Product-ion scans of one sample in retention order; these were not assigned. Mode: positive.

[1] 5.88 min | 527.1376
-----
191.0390,525
343.1143,24
359.0912,1000
360.0915,13
381.0256,10
381.0743,179
403.0542,25
-----

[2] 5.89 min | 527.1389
-----
191.0388,482
343.1220,12
359.0907,1000
360.0919,18
381.0709,169
403.0521,24
527.1441,327
-----

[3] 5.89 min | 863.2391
-----
191.0371,13
359.0909,42
527.1420,738
549.1237,39
571.0994,8
695.1932,317
696.2347,8
711.1794,8
717.1722,214
739.0526,9
739.1752,19
759.1822,9
863.2432,1000
-----

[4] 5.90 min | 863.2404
-----
359.0912,36
511.1471,14
527.1403,854
528.1539,14
549.1296,39
695.1929,371
717.1730,271
739.1278,9
739.1626,23
863.2502,1000
-----

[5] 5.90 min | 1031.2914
-----
527.1362,90
695.1942,178
696.1884,9
717.1397,6
717.1888,64
739.1614,11
863.2439,253
863.3069,6
885.2217,134
885.2543,6
885.2749,26
969.2421,15
1031.2998,1000
-----

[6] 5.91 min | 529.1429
-----
128.9565,206
147.0750,44
191.0403,853
192.0419,327
193.0413,151
359.0836,344
359.0993,275
360.0928,861
361.0918,1000
361.1133,414
383.0991,426
529.1426,250
-----

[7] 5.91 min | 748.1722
-----
191.0388,27
359.0906,83
360.0950,56
381.0803,57
527.1476,1000
543.1106,137
571.1145,140
580.1158,24
717.1698,79
739.1385,80
739.1553,213
740.1645,133
-----

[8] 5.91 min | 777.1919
-----
359.0946,66
360.1083,17
381.0680,128
527.1447,901
549.1273,123
571.1195,21
591.0271,43
593.0699,128
609.1986,43
653.1067,45
655.0703,135
695.1740,58
695.1990,23
717.1403,164
717.1875,1000
717.2375,70
-----

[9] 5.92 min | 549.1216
-----
191.0397,182
263.2054,57
345.0847,24
359.0878,158
365.2329,285
369.0828,68
381.0205,26
381.0723,857
403.0533,88
424.9295,18
424.9521,27
443.0542,18
445.1029,56
486.1173,194
488.3202,1000
527.1547,61
-----

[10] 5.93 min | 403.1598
-----
85.0252,44
123.0376,39
137.0554,132
141.9871,57
151.0130,15
165.0976,23
191.0366,262
213.0155,121
213.0276,17
214.0206,69
221.1253,18
227.1360,232
235.0673,36
267.0216,155
283.0483,90
283.1238,429
385.1434,116
403.1552,1000
-----

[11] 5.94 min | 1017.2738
-----
191.0428,11
359.0961,24
367.0560,16
513.1245,155
681.1373,22
681.1592,22
681.1941,163
695.1799,44
695.2103,11
849.2236,109
849.2676,36
871.1556,12
871.1918,37
871.2164,37
871.2505,67
957.2015,39
996.8231,39
1017.2755,1000
-----

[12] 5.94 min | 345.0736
-----
97.0737,37
107.0602,23
109.0743,102
125.0758,84
126.1004,25
136.0841,26
154.0974,37
159.0150,57
159.9995,104
168.1104,204
170.0940,54
173.0312,39
177.0235,906
185.1383,31
191.0387,1000
199.0081,21
204.1127,91
220.9853,33
234.1248,80
252.1367,83
288.1565,25
296.0755,64
-----

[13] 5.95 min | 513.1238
-----
177.0231,401
191.0402,662
304.0443,27
340.0446,70
344.9613,38
345.0755,1000
359.0903,386
367.0210,39
367.0535,259
381.0784,60
486.3080,34
-----

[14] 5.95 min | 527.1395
-----
191.0398,441
207.0077,11
340.8897,14
345.0790,26
358.9783,11
359.0901,1000
381.0748,126
403.0487,13
513.1010,10
527.1389,225
-----

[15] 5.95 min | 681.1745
-----
191.0379,116
345.0724,116
359.0877,196
381.0643,21
381.0810,43
513.1293,1000
527.1505,247
535.0932,17
535.1117,105
549.1076,11
681.1813,236
-----

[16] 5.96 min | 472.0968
-----
85.0225,183
111.0818,30
139.0742,67
157.0826,231
177.0215,132
177.0311,113
191.0368,313
191.0463,78
318.1832,152
345.0693,1000
-----

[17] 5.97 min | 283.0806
-----
84.0784,64
95.0592,54
117.0411,1000
133.0364,904
146.0661,684
154.0855,69
160.0864,246
161.0869,253
161.0955,53
176.1125,298
178.9875,161
187.0750,51
192.0211,58
196.0123,52
206.9820,253
207.0439,280
208.0510,80
209.0426,268
220.1066,947
223.0630,55
250.9871,66
267.0178,136
-----

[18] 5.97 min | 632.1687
-----
176.0293,62
191.0395,109
344.0770,197
359.0854,194
359.0988,28
359.1147,19
366.0603,175
367.0668,19
381.0713,67
381.0862,19
396.0623,29
464.1206,74
486.1113,43
512.1339,1000
512.1642,33
-----

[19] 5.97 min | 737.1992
-----
191.0408,11
324.0453,15
344.0788,87
344.1021,23
359.1000,15
366.0640,86
464.1110,40
471.0913,18
486.0944,27
486.1175,18
497.1185,406
512.1122,18
512.1290,111
512.1521,14
569.1522,49
617.1636,1000
632.1870,103
632.2894,77
632.3298,62
737.2045,432
-----

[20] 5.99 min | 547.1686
-----
176.0284,478
296.0716,1000
345.0829,152
-----

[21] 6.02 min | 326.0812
-----
62.9810,71
74.0615,31
100.0732,36
104.9887,97
117.9871,190
118.9724,59
122.0732,50
131.0452,51
132.0014,72
142.0468,43
143.0287,81
143.0487,81
144.0002,151
160.0751,45
162.0119,406
164.0293,138
188.0919,37
206.0389,1000
264.0517,73
282.0468,45
282.0586,30
308.1527,32
-----

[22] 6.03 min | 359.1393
-----
70.0673,130
112.0736,174
114.0535,117
128.9515,301
152.0649,185
165.1035,129
170.0910,59
175.1117,121
177.0989,605
181.0662,37
191.0394,367
195.1080,140
197.0859,77
213.0175,40
217.1184,60
239.0980,1000
253.0140,101
253.1168,43
279.1334,175
297.1481,71
315.1505,324
341.1143,168
-----

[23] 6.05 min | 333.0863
-----
84.0458,68
97.0741,237
98.0773,66
101.0196,133
109.0756,173
110.0777,243
124.0866,74
125.0940,83
130.0493,161
148.0810,81
168.1165,64
169.1143,399
170.0960,86
178.0557,133
213.1027,97
231.0393,101
253.1375,145
265.0255,81
265.0319,121
281.0565,1000
289.1553,85
299.0638,129
-----

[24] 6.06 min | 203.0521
-----
70.0642,1000
71.0229,28
71.0486,15
72.0790,17
80.0483,16
86.0590,15
86.0952,18
96.0438,15
97.0757,115
98.0585,71
100.0751,14
113.0703,145
114.0535,33
115.0865,30
116.0687,31
123.0549,14
125.0698,47
140.0824,20
143.0803,87
144.0633,37
159.0731,14
186.0864,74
-----

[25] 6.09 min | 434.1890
-----
169.1105,60
236.1699,71
280.0856,129
323.1614,28
416.1694,94
417.1539,94
434.1899,1000
-----

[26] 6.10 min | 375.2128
-----
128.9535,335
144.9239,178
237.0841,114
285.1839,747
305.1366,386
329.1826,803
375.2171,1000
-----

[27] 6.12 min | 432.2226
-----
104.1067,337
124.9899,14
170.0872,25
175.1236,84
232.0973,39
241.1302,79
249.1344,40
258.1125,1000
283.1329,64
414.1521,26
-----

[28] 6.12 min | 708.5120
-----
104.1057,113
221.0204,41
280.0880,232
280.1024,209
537.1966,321
607.3975,68
663.4475,643
663.4615,1000
663.4823,107
-----

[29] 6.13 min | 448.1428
-----
86.0947,31
104.1058,141
191.0385,22
197.0839,19
198.9744,22
220.9582,57
221.0187,422
279.2457,13
280.0937,1000
325.0001,24
448.1440,11
-----

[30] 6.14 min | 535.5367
-----
104.1073,125
147.0660,99
221.0172,130
221.0872,17
258.1133,1000
280.0936,186
281.0486,470
341.0229,86
415.0339,119
415.0469,178
-----

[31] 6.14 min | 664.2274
-----
104.1063,80
177.1120,65
221.0089,58
258.1094,47
280.0911,1000
407.1184,335
456.0781,83
537.1890,305
537.2150,192
568.1945,70
-----

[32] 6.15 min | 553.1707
-----
104.1060,95
221.0162,18
236.9943,86
258.1121,134
280.0931,189
296.0684,1000
433.1323,46
515.2216,21
553.1740,30
-----

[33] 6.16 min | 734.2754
-----
104.1069,28
221.0186,18
280.0924,350
361.2086,26
477.1716,202
537.1962,1000
545.1440,13
545.1688,26
691.2491,14
734.2774,419
-----

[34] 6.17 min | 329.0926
-----
85.0277,154
86.0071,17
95.0578,23
97.0257,36
98.9824,1000
101.0084,19
104.9941,28
110.0702,361
121.0833,41
128.0181,42
132.0104,106
156.0767,810
167.0849,36
167.0925,12
174.0215,171
211.0777,40
265.1284,60
293.1136,79
-----

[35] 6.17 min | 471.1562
-----
70.0676,39
86.0951,11
98.9839,23
104.1040,252
159.0731,119
176.1040,23
177.0605,63
198.9718,117
206.0359,17
214.0642,52
220.0685,280
221.0179,333
221.0683,18
236.9898,73
258.1210,76
280.0910,1000
289.0251,80
296.0609,91
351.1341,111
411.0298,120
435.2306,74
471.1624,154
-----

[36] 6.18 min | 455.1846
-----
104.1052,118
221.0170,385
280.0935,1000
-----

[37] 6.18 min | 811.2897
-----
280.0982,93
417.1480,155
477.1608,40
477.1766,133
614.1028,28
614.2244,1000
614.2699,28
-----

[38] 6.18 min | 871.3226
-----
280.0883,39
417.1379,96
477.1787,485
614.2305,1000
674.2484,957
674.2785,61
871.3175,932
-----

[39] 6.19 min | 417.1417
-----
85.0252,69
113.0621,104
159.0538,11
177.0589,135
220.0432,26
220.0649,1000
225.0744,40
-----

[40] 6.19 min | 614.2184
-----
177.0656,111
220.0643,693
283.0552,53
357.0614,20
357.0726,59
358.0768,59
374.1467,81
417.1460,1000
-----

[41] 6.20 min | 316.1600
-----
70.0627,83
84.0415,10
84.0770,20
85.0265,40
95.0578,11
97.0266,11
112.0783,46
112.0902,46
114.0518,23
114.0998,105
124.0815,122
152.0645,41
168.0793,57
196.0920,46
250.9845,52
266.0223,54
267.0086,161
267.0251,170
270.1109,72
283.0259,37
283.0496,1000
-----

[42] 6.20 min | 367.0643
-----
110.0598,211
126.1084,226
138.0555,315
152.0804,303
165.9957,172
170.0935,175
178.9861,239
181.9882,783
192.0705,309
196.0741,1000
198.0797,377
198.0939,188
202.0750,317
220.0757,199
235.0721,205
241.1288,485
258.1055,215
303.1081,311
307.1442,430
323.0800,321
332.1208,488
349.1496,250
-----

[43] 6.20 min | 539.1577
-----
104.1047,87
147.0665,14
176.1014,60
198.9804,112
221.0136,42
221.0261,84
223.0652,84
280.0896,1000
280.1035,208
283.0389,19
299.0711,147
356.0144,107
419.1141,266
419.1357,46
-----

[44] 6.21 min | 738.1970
-----
168.1096,34
220.0678,34
301.0435,50
359.0941,110
381.0760,102
392.1305,178
411.0766,12
421.0923,119
479.1222,38
498.1205,214
498.1415,52
501.1104,117
541.1369,68
618.1636,1000
721.2958,16
735.9263,16
738.2023,848
-----

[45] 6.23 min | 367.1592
-----
96.0444,109
146.0595,169
153.0613,138
162.0077,177
167.0734,252
168.0035,181
170.0935,164
181.9840,357
186.0760,190
187.0987,114
187.1069,172
188.0705,229
196.0701,1000
198.0824,393
218.0626,206
224.1031,459
229.0955,211
242.1044,217
258.1125,179
307.1428,342
319.1426,224
367.1647,160
-----

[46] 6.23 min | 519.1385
-----
143.0294,11
162.0124,482
170.0895,17
196.0713,30
241.1287,131
279.0513,53
282.0555,1000
283.1343,16
283.1485,11
307.1510,27
319.1330,20
319.1541,29
321.1630,30
331.1393,83
349.1500,83
367.1622,198
399.0045,13
-----

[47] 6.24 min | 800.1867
-----
178.0920,28
240.1018,16
282.0588,18
301.0346,23
421.0754,37
541.1248,43
560.1003,102
680.1470,477
800.1851,1000
-----

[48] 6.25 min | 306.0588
-----
72.0437,36
84.0443,451
85.0245,39
100.0427,193
130.0482,1000
147.0717,52
157.0614,214
186.0144,175
228.1264,323
246.1118,335
246.1393,134
-----

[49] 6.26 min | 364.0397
-----
85.0279,63
100.0200,102
120.0095,268
146.0284,181
153.0950,126
158.0218,85
162.0128,1000
183.9967,83
200.0377,163
201.9863,203
202.0680,77
226.0991,82
244.0023,96
244.0798,117
247.0083,406
266.0624,89
282.0574,365
300.0839,118
305.0938,71
319.0686,73
346.1406,152
359.1233,206
-----

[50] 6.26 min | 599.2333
-----
467.1403,78
467.1661,52
599.2366,1000
-----

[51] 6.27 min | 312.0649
-----
62.9791,58
95.0599,30
104.9921,122
117.9865,113
120.0030,76
132.0035,40
133.0291,98
143.0300,28
144.0017,255
150.0140,156
150.0576,75
156.0719,48
162.0096,427
192.0222,1000
200.0893,33
222.0320,46
230.0871,163
232.0961,188
248.0994,36
264.0431,75
276.0917,109
282.0577,65
-----

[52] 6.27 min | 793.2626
-----
177.0517,51
192.0209,18
265.1500,31
312.0657,186
441.2039,444
467.1509,28
617.2131,63
617.2421,1000
793.2607,450
-----

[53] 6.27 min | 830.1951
-----
331.0492,56
441.2054,65
473.0604,45
590.1176,75
617.2263,281
617.2429,358
617.2695,51
710.1668,1000
793.2569,260
830.1974,954
-----

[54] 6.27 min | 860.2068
-----
451.1003,49
590.1152,112
684.1862,45
710.1481,46
740.1319,23
740.1661,313
740.1979,156
830.1982,66
830.2454,66
860.2165,1000
-----

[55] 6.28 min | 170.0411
-----
56.0482,36
67.0404,12
68.0485,100
80.0482,15
81.0440,88
82.0520,12
82.0638,17
83.0593,411
95.0592,377
96.0671,1000
97.0748,211
107.0598,20
109.0749,355
124.0861,690
125.0688,65
126.1021,18
153.0663,14
-----

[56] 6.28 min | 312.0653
-----
62.9821,75
85.0283,66
111.0429,100
117.9866,153
118.9691,32
120.0001,36
143.0311,145
144.0030,137
144.1035,51
150.0141,156
150.0598,56
162.0140,490
170.0374,77
192.0227,1000
202.0700,37
204.0841,37
213.0734,167
264.0519,53
276.1050,49
282.0661,33
290.1287,33
290.1608,178
-----

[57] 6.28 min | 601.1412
-----
192.0244,97
250.9523,40
284.0799,11
312.0682,356
316.9223,34
331.0492,75
361.0594,1000
481.1052,612
601.1445,125
-----

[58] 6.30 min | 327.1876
-----
80.9761,79
98.9822,1000
129.0697,89
156.0752,24
209.1273,85
215.0232,43
239.1471,121
327.1922,496
-----

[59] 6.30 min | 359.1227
-----
98.9799,16
98.9911,31
128.9533,253
177.0941,31
191.0397,11
193.0822,87
221.0980,58
222.0771,140
234.9180,72
239.0950,48
239.1049,18
341.1195,231
359.1249,1000
-----

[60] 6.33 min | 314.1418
-----
84.0433,163
85.0268,74
97.0267,61
98.0585,60
126.0547,302
128.0333,35
128.0701,45
130.0493,1000
147.0751,245
168.0763,34
172.0595,140
192.0662,46
208.0589,100
225.0855,74
228.0885,40
238.0687,60
248.9928,40
251.1134,50
265.0209,160
281.0503,918
299.0589,45
314.1451,39
-----

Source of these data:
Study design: Metabolites in vinegar were profiled by UPLC-QTOF-MS.
Preparation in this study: UPLC-QTOF-MS of vinegar, positive mode.
Method: positive mode UPLC-QTOF
Run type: pooled QC
Project: Analysis of metabolites in vinegar using UPLC-Qtof-MS
